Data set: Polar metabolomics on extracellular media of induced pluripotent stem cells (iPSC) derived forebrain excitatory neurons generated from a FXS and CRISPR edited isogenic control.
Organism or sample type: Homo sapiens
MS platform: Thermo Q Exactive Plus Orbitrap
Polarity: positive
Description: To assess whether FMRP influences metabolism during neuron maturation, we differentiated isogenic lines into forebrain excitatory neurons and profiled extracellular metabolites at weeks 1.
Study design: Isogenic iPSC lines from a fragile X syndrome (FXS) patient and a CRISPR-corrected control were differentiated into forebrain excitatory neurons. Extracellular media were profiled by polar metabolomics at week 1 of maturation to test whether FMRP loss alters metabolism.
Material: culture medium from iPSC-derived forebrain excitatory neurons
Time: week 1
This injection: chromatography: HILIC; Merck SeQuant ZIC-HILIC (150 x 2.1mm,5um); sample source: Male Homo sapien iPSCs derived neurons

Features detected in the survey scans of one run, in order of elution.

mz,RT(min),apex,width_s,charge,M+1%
372.319,6.50,1.5e5,49,-,-
170.081,6.50,1.3e5,19,-,-
313.176,6.50,1.3e5,14,-,-
240.142,6.50,9.9e4,12,-,-
129.139,6.50,9.2e4,27,-,-
169.134,6.50,8.5e4,32,-,-
488.394,6.50,6.9e4,9,-,-
184.108,6.50,5.6e4,17,-,-
105.070,6.50,5.5e4,30,-,-
127.050,6.52,1.6e5,25,-,-
131.082,6.52,8.4e4,30,-,-
124.076,6.52,6.0e4,32,-,-
299.163,6.52,5.6e4,14,-,-
231.134,6.52,4.0e4,13,-,-
72.088,6.55,2.8e5,7,-,-
374.213,6.55,2.5e5,11,-,-
118.045,6.55,2.3e5,14,-,-
500.296,6.55,1.4e5,14,-,-
405.116,6.55,1.3e5,13,-,-
256.097,6.55,9.1e4,13,-,-
315.062,6.55,8.7e4,11,-,-
142.123,6.55,7.8e4,23,-,-
261.121,6.55,7.4e4,33,-,-
396.195,6.55,7.4e4,11,-,-
175.119,6.55,7.1e4,17,-,-
240.170,6.55,5.3e4,12,-,-
118.100,6.57,4.2e5,9,-,-
314.138,6.57,3.8e5,13,-,-
72.076,6.57,3.2e5,17,-,-
72.087,6.57,2.7e5,13,-,-
257.147,6.57,2.5e5,14,-,-
72.062,6.57,1.8e5,17,-,-
72.075,6.57,1.5e5,9,-,-
285.148,6.57,1.0e5,12,-,-
313.125,6.57,1.0e5,9,-,-
273.112,6.57,8.7e4,9,-,-
180.102,6.57,7.9e4,42,-,-
126.092,6.57,7.6e4,19,-,-
291.085,6.59,3.8e5,10,-,-
278.123,6.59,2.0e5,13,-,-
